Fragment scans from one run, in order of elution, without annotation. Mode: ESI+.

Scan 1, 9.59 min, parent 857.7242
857.7161  100; 840.6813  10; 601.5242  4; 579.5298  4; 573.4812  4
59.0631  3; 762.5002  3; 261.2189  2; 586.4495  2; 575.4985  2

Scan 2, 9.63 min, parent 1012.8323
1012.8336  100; 427.3032  19; 313.2719  11; 551.4996  10; 577.5200  6
195.0368  6; 612.5917  6; 339.2884  4; 429.3194  4; 594.5764  4

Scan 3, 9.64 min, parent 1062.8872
1044.8727  100; 1062.8745  75; 602.5829  9; 620.5939  6; 618.5753  6
600.5711  5; 868.7272  3; 264.2674  2

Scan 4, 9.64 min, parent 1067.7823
1067.7762  100; 195.0357  41; 873.7110  16; 1050.8844  9; 1032.8674  8
116.9683  3; 872.6871  2; 634.6001  1; 1032.9142  1; 873.8570  1

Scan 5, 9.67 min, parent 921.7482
921.7451  100; 604.5352  27; 603.5315  15; 886.7871  10; 904.7881  6
602.5180  1; 606.5518  1; 622.5266  1; 601.5123  1; 639.4894  1

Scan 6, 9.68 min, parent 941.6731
195.0366  100; 941.6716  72; 924.7613  26; 644.5289  13; 602.5093  8
642.5190  8; 116.9690  6; 906.7626  6; 604.5234  5; 641.5074  5

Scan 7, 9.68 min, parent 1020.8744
1002.8636  100; 1020.8704  49; 576.5704  11; 264.2683  6; 558.5580  5
604.6025  2; 427.3052  2; 602.5833  2

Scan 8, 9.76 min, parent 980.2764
980.2734  100; 429.0894  11; 503.1069  9; 355.0688  9; 897.6987  7
281.0506  5; 341.0191  3; 944.8197  3; 221.0849  3; 785.7619  3

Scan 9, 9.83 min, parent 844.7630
827.6998  100; 547.4650  100; 546.4596  71; 599.4941  67; 548.4745  62
549.4786  59; 573.4797  51; 598.4914  42; 575.4934  36; 572.4755  35

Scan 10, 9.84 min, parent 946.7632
911.8037  100; 647.5530  94; 603.5332  55; 646.5438  40; 601.5166  39
929.7982  37; 631.5651  36; 629.5524  34; 605.5404  32; 195.0362  32

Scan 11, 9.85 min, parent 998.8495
998.8547  100; 427.3063  55; 401.2890  13; 555.5348  10; 373.2708  7
409.2909  5; 537.5304  4; 265.2501  4; 429.3166  4; 581.5515  4

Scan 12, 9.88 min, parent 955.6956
873.6846  100; 619.5279  13; 797.6505  12; 617.5103  9; 603.5320  9
605.5473  8; 599.5095  7; 573.4865  5; 923.7546  5; 761.5892  4

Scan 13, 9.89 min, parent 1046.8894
1046.8849  100; 195.0361  24; 602.5837  7; 630.6144  4; 196.0397  3
264.2693  3; 620.5999  2; 116.9692  2; 604.6020  1; 648.6277  1

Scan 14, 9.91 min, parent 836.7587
577.5148  100; 605.5437  93; 551.4965  35; 59.0639  24; 579.5347  15
651.5396  8; 563.4644  7; 819.6968  7; 561.4717  5; 313.2686  4

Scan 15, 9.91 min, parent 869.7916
852.7082  100; 572.4719  81; 574.4877  69; 576.5027  51; 596.4721  47
571.4685  46; 598.4870  43; 573.4847  36; 600.5029  33; 602.5176  30

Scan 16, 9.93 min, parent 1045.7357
195.0364  100; 1045.7285  55; 851.7108  9; 955.7772  8; 923.7521  6
116.9682  5; 856.7432  5; 895.7596  5; 1030.8923  4; 763.5637  4

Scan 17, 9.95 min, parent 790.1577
772.7556  100; 605.5488  92; 604.5445  56; 184.0707  44; 516.5050  34
184.0807  30; 490.4997  25; 605.5264  19; 185.0780  15; 250.2559  6

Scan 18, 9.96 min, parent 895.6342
598.4873  100; 878.7246  83; 600.5021  75; 597.4835  69; 599.4994  47
602.5172  33; 596.4726  28; 601.5146  19; 595.4688  16; 860.7155  11

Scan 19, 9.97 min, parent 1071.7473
195.0358  100; 1071.7520  85; 116.9670  5; 877.7318  3

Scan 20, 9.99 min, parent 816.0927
516.5140  100; 184.0740  100; 563.4990  74; 797.6958  56; 518.5292  36
250.2451  19; 798.7493  14; 509.4631  9; 507.4296  9; 797.7875  6

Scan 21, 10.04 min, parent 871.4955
573.4839  100; 599.4995  75; 574.4880  41; 600.5044  35; 854.7260  30
853.7221  27; 575.5000  21; 571.4705  16; 597.4856  12; 576.5049  11

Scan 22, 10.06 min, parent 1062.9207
1044.9089  100; 1062.9138  58; 618.6124  14; 264.2697  5; 600.6045  4
636.6213  2; 427.3026  2

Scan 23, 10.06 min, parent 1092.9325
1074.9172  100; 1092.9292  25; 630.6133  17; 648.6237  15; 264.2679  4
632.6290  3; 793.6674  2; 618.6149  2

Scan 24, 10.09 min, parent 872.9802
575.4929  100; 855.7286  90; 574.4886  81; 599.4933  67; 577.5070  57
576.5038  53; 601.5074  49; 598.4891  47; 573.4828  44; 600.5042  39

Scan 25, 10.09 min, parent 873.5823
575.4915  100; 576.4968  97; 574.4860  68; 577.5043  60; 856.7327  58
599.4933  51; 600.4976  48; 601.5082  39; 855.7259  30; 573.4792  30

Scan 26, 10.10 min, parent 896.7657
599.4972  100; 879.7331  98; 896.7592  52; 597.4821  48; 601.5110  38
861.7253  19; 263.2367  12; 337.2730  11; 261.2215  10; 601.2931  9

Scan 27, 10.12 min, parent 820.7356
549.4821  100; 547.4667  86; 575.4978  86; 521.4516  85; 523.4678  53
820.7292  53; 603.5299  52; 803.7058  12; 577.5139  10; 818.0914  5

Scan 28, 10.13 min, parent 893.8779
876.7653  100; 575.4971  46; 576.4998  41; 620.5295  28; 606.5561  27
619.5338  27; 620.4498  25; 879.7255  23; 606.5280  22; 828.6444  20

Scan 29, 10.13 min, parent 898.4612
600.5021  100; 599.4985  54; 880.7401  37; 601.5093  35; 602.5178  31
598.4866  29; 881.7440  18; 597.4839  13; 603.5206  7; 862.7276  5

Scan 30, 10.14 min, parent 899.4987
601.5082  100; 600.5027  79; 599.4969  48; 881.7445  48; 602.5158  44
603.5213  26; 882.7490  23; 598.4854  21; 604.5262  6; 597.4834  5

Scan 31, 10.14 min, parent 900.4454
602.5132  100; 601.5076  95; 882.7476  66; 600.5031  62; 603.5188  38
599.4966  31; 883.7449  30; 604.5276  20; 598.4846  10; 605.5356  4

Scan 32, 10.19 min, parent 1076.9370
1058.9240  100; 1076.9340  52; 632.6292  22; 264.2679  6; 614.6204  6
650.6427  3; 427.3042  3

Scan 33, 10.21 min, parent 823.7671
549.4766  100; 550.4788  99; 577.5051  93; 578.5079  87; 525.4728  79
548.4693  53; 524.4711  52; 576.5004  43; 526.4811  43; 523.4647  28

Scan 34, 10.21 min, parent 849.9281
576.4982  100; 575.4924  86; 577.5073  78; 551.4919  76; 578.5101  68
550.4860  62; 552.4948  57; 574.4875  41; 549.4781  40; 603.5218  28

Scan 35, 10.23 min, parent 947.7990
602.5197  100; 601.5116  84; 649.5197  23; 648.4991  22; 650.5230  21
603.5381  16; 930.7447  15; 625.5038  12; 930.7687  12; 650.4972  9

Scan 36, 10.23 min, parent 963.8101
963.8038  100; 878.7199  27; 59.0638  6; 881.7432  5; 919.7266  2
903.7406  2; 881.7181  1; 946.6510  1; 919.6935  1; 325.2076  1

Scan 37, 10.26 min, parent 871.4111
575.5038  100; 599.4978  60; 573.4738  34; 601.5178  19; 855.7391  16
597.4850  10; 855.7000  9; 573.5028  7; 577.5344  6; 853.7147  5

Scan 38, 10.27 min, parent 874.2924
576.5038  100; 600.5047  69; 575.5008  55; 856.7419  34; 599.5013  31
574.4891  24; 602.5195  17; 577.5116  12; 573.4855  12; 601.5123  12

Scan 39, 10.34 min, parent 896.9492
551.5016  100; 623.5002  60; 599.5023  20; 879.7415  18; 311.2384  9
293.2262  5; 313.2729  4; 601.5129  4; 597.4954  3; 577.5151  2

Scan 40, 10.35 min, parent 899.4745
601.5170  100; 599.5024  71; 602.5220  32; 881.7557  25; 600.5063  22
603.5327  18; 882.7590  16; 597.4866  7; 604.5384  6; 625.5177  4

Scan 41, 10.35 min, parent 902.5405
602.5200  100; 603.5270  95; 604.5259  82; 601.5108  78; 884.7695  38
885.7634  32; 599.5033  29; 600.5043  28; 597.8581  23; 613.8854  15

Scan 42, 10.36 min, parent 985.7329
903.7389  100; 827.7061  35; 985.7263  30; 827.6729  6; 827.7555  5
599.4755  3

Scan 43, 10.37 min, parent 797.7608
797.7554  100; 524.4708  41; 552.5031  19; 523.4686  18; 551.4974  8
496.4397  3; 495.4333  3; 580.5361  2; 724.6859  2; 579.5244  1

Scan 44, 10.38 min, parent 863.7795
863.7723  100; 575.4985  14; 577.5137  11; 551.4991  11; 549.4823  10
603.5269  9; 59.0631  9; 565.5026  2; 566.5122  2; 846.7454  2

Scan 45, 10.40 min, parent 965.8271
965.8248  100; 880.7374  52; 880.7721  18; 59.0623  12; 883.7606  11
948.6560  5; 643.5120  3; 883.7845  2; 854.7005  2

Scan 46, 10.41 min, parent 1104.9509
1086.9514  100; 848.7570  26; 880.7579  12; 660.6644  10; 630.6118  10
1087.0049  10; 496.3380  9; 1086.8987  6; 879.7404  6; 264.2664  5

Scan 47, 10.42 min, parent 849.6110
576.5055  100; 575.5023  73; 552.5056  40; 551.5027  31; 550.4898  14
578.5206  13; 549.4859  10; 577.5171  9; 604.5366  4; 603.5355  3

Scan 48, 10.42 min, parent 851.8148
577.5081  100; 578.5120  86; 576.5051  53; 553.5073  36; 552.5019  31
554.5107  28; 551.4930  16; 575.5023  14; 579.5262  12; 550.4893  11

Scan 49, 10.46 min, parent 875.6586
602.5189  100; 576.5036  94; 578.5184  84; 575.5002  74; 601.5155  71
577.5156  66; 858.7587  23; 604.5347  14; 603.5311  8; 574.4872  6

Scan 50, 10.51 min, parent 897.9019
563.5044  100; 589.5171  85; 575.5012  56; 577.5140  47; 600.4989  45
603.5315  44; 565.5161  35; 880.7462  29; 599.4999  25; 591.5356  20

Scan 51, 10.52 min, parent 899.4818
601.5160  100; 599.5005  49; 603.5322  35; 602.5168  14; 881.7516  13
883.7642  10; 882.7622  9; 600.5074  9; 604.5360  5; 883.8104  4

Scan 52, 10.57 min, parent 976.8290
976.8226  100; 894.7505  14; 631.5651  12; 677.5505  6; 959.7990  5
603.5372  4; 649.5090  3; 577.5165  3; 905.7601  3; 629.5515  3

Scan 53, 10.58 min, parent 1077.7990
1077.7936  100; 195.0352  82; 883.7592  54; 882.7486  21; 855.7419  6
1059.9069  4; 850.7696  3; 116.9726  2

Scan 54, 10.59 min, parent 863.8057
590.5188  100; 576.5018  76; 566.5212  57; 589.5149  40; 564.4997  39
575.4993  37; 565.5167  31; 578.5203  27; 563.5014  21; 604.5342  21

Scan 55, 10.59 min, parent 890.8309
591.5231  100; 603.5251  82; 590.5183  77; 593.5390  65; 592.5361  62
602.5209  60; 577.5124  30; 589.5136  29; 605.5394  24; 873.7711  20

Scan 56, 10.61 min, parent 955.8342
955.8358  100; 577.5218  11; 938.7997  5; 551.4995  4; 895.6762  3
59.0623  3; 761.5897  3; 655.5530  3; 656.5490  2; 69.0476  1

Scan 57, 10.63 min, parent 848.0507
550.4880  100; 576.5255  72; 574.5223  72; 662.6166  29; 574.4858  27
588.5439  18; 549.5108  18; 313.2756  13; 576.4910  9; 184.0892  5

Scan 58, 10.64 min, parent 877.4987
577.5150  100; 603.5312  77; 578.5199  30; 604.5364  23; 575.5009  22
579.5306  15; 576.5042  6; 580.5347  4; 605.5467  4; 265.2525  3

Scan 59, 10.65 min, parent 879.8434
579.5229  100; 580.5266  79; 605.5385  73; 578.5176  71; 606.5417  63
604.5350  37; 577.5104  34; 581.5361  16; 576.5038  12; 582.5407  11

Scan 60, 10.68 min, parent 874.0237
576.5046  100; 575.5025  56; 600.4999  54; 856.7507  46; 602.5180  30
574.4918  29; 184.0734  23; 599.5022  23; 688.6291  20; 601.5148  13

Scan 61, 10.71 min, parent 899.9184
602.5221  100; 600.5042  60; 601.5161  59; 882.7607  40; 599.5041  39
603.5374  9; 899.9296  8; 864.7302  5; 881.7748  3; 337.2663  2

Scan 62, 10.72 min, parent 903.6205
603.5311  100; 601.5165  65; 604.5351  63; 605.5480  57; 602.5207  47
606.5514  42; 886.7914  14; 885.7866  5; 630.5517  3; 265.2532  3

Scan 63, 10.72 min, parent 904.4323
604.5347  100; 602.5204  65; 603.5313  62; 606.5511  55; 605.5455  38
601.5170  32; 886.7889  12; 607.5559  7; 630.5525  3; 887.7900  3

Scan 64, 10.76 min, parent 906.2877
605.5390  100; 606.5450  94; 604.5312  85; 603.5244  65; 607.5532  37
608.5563  30; 602.5211  19; 888.7971  12; 591.5270  10; 577.5117  9

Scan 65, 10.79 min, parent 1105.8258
1105.8239  100; 195.0360  91; 116.9694  5; 911.7691  4; 895.7569  3
891.8214  3; 911.7925  3; 883.7858  2; 921.7730  2; 921.8055  2

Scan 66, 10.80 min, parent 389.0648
195.0360  100; 116.9684  36; 371.0555  21; 389.0658  9; 152.9879  5
329.0108  4; 134.9755  3; 134.9868  3

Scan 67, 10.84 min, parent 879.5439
605.5471  100; 577.5159  99; 579.5313  77; 606.5519  49; 578.5205  47
580.5355  37; 265.2528  3

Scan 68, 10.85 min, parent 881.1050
607.5536  100; 579.5236  99; 578.5198  87; 606.5510  84; 581.5380  73
580.5345  71; 577.5167  32; 605.5478  27; 863.7884  4; 877.9825  3

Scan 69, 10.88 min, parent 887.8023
887.7989  100; 605.5454  33; 603.5317  21; 590.5547  14; 588.5386  7
870.7969  6; 589.5504  6; 587.5342  4; 607.5587  3; 602.5213  2

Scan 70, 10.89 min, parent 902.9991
603.5314  100; 601.5157  27; 605.5455  25; 885.7827  6; 602.5198  3

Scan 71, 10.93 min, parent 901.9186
602.5186  100; 604.5335  56; 601.5134  51; 603.5281  30; 884.7708  16
591.5298  6; 605.5438  6; 593.5457  6; 600.5016  6; 619.5580  6

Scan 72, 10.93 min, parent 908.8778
607.5490  100; 606.5407  97; 608.5573  79; 605.5367  60; 609.5609  56
604.5353  23; 610.5743  17; 611.5731  9; 634.5750  8; 891.8074  6

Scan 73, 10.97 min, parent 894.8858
593.5399  100; 595.5533  82; 594.5505  77; 592.5356  76; 607.5542  74
606.5507  64; 621.5695  58; 620.5662  47; 579.5234  47; 578.5191  44

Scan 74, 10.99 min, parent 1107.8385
195.0356  100; 1107.8481  97; 913.7994  7; 949.8162  7; 116.9687  5
923.7924  4; 867.7775  3; 924.8024  3; 825.8346  3; 925.8288  2

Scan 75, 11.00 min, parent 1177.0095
1177.0044  100; 879.7387  21; 877.7215  16; 577.5151  12; 575.5028  10
549.4841  6; 601.5156  6; 903.7371  5; 597.4834  4; 599.5011  4

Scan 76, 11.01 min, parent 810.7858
537.5206  100; 810.7851  18; 551.4993  15; 793.7576  7; 565.5519  5
792.6593  2

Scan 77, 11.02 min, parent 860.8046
603.5314  100; 860.7990  52; 575.5004  39; 577.5174  9; 563.5050  3
841.7586  3; 675.6360  2

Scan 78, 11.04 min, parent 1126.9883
1126.9863  100; 853.7207  30; 573.4839  17; 855.7374  15; 575.5005  15
827.7063  13; 829.7209  13; 599.5000  11; 601.5166  9; 577.5151  6

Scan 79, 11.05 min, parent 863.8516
564.5413  100; 566.5568  81; 590.5558  60; 563.5375  51; 565.5525  42
846.7956  28; 589.5528  27; 562.5237  22; 604.5327  21; 576.5024  11

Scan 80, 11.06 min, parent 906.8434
605.5450  100; 607.5595  73; 906.8403  53; 633.5769  40; 577.5157  32
579.5309  15; 607.1582  9; 889.8168  6; 606.5808  6; 903.9306  5

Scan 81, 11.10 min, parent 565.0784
371.0544  100; 195.0368  26; 329.0037  18; 311.0044  6; 268.9520  5
565.0833  5; 116.9673  4; 353.0453  2

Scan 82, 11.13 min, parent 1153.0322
879.7385  100; 853.7225  59; 855.7375  32; 599.5004  21; 597.4856  19
601.5155  15; 881.7507  14; 575.4975  10; 573.4849  9; 577.5161  9

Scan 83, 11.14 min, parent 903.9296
604.5364  100; 603.5326  52; 602.5192  22; 606.5493  19; 605.5475  10
601.5178  10; 886.7901  8

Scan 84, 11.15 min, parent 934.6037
634.5827  100; 633.5761  57; 604.5358  56; 632.5671  55; 635.5878  42
605.5432  33; 606.5505  33; 636.5978  31; 603.5319  29; 631.5616  23

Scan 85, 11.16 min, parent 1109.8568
195.0358  100; 116.9685  5

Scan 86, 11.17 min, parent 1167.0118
1167.0183  100; 869.7508  24; 893.7505  19; 867.7372  15; 613.5163  7
895.7689  7; 601.5148  6; 599.4999  5; 587.5001  5; 881.7529  4

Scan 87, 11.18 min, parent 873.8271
576.5052  100; 600.5048  54; 575.5000  47; 856.7510  46; 574.4904  35
599.5002  25; 602.5149  25; 601.5250  16; 573.4875  15; 688.6327  15

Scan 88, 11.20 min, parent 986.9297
687.6191  100; 689.6334  91; 688.6300  76; 686.6140  71; 602.5212  68
969.8708  58; 603.5245  57; 601.5163  35; 685.6091  21; 600.5042  13

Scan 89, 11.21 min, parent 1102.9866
1102.9868  100; 829.7220  36; 575.5014  22; 573.4854  20; 577.5151  18
549.4836  13; 551.4990  9; 547.4690  8; 1085.9633  6; 803.7073  5

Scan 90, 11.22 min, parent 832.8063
832.8053  100; 535.5419  77; 559.5408  43; 533.5269  10; 561.5593  7
815.7919  3; 257.2439  2

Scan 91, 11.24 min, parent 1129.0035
1129.0021  100; 855.7384  54; 575.4999  25; 573.4844  14; 577.5156  13
829.7195  12; 599.4991  10; 601.5139  8; 831.7367  8; 603.5291  6

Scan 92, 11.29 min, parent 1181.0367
1181.0312  100; 881.7523  45; 601.5156  20; 883.7684  19; 599.5002  15
603.5308  14; 1164.0078  5; 879.7400  5; 907.7669  3; 577.5123  2

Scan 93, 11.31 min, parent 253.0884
195.0354  100; 116.9686  90; 59.0632  37; 253.0887  11; 134.9790  6
88.9394  5; 152.9886  3; 114.9540  3

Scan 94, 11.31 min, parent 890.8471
890.8458  100; 593.5831  97; 591.5682  96; 617.5839  48; 589.5502  27
603.5296  18; 873.8215  17; 575.5005  15; 619.6000  8; 563.5345  5

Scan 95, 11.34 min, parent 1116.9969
1117.0027  100; 843.7380  25; 577.5190  13; 587.4984  12; 922.8174  7
561.4847  6; 423.3297  6; 575.5017  5; 786.6104  5; 589.5131  5

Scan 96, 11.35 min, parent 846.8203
575.4988  100; 573.4820  93; 549.5568  90; 549.4842  80; 573.5575  50
547.4692  38; 601.5167  33; 547.5411  25; 661.6053  23; 829.7233  15

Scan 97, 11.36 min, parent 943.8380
943.8431  100; 646.6176  19; 644.5989  13; 645.6141  9; 926.8566  7
643.5977  6; 59.0635  5; 602.5217  3; 601.5162  2; 661.6105  2

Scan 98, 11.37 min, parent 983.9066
983.9005  100; 965.8420  91; 683.5881  10; 59.0630  6; 599.5004  6
901.7106  4; 789.6187  3; 709.6133  3; 625.5056  2; 603.5348  2

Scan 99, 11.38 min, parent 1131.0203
1131.0168  100; 857.7544  50; 577.5159  41; 575.5005  32; 831.7372  27
603.5314  18; 601.5158  16; 1113.9945  12; 551.4991  6; 833.7557  6

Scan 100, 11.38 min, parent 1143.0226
1143.0127  100; 869.7539  38; 577.5170  11; 575.5016  10; 587.4990  10
603.5344  9; 843.7356  6; 857.7573  6; 855.7366  6; 613.5124  5

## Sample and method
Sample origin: Mus musculus
Method: positive ion mode
Genotype: db/db diabetic
Health: diabetic
Material: Sciatic Nerve
Project: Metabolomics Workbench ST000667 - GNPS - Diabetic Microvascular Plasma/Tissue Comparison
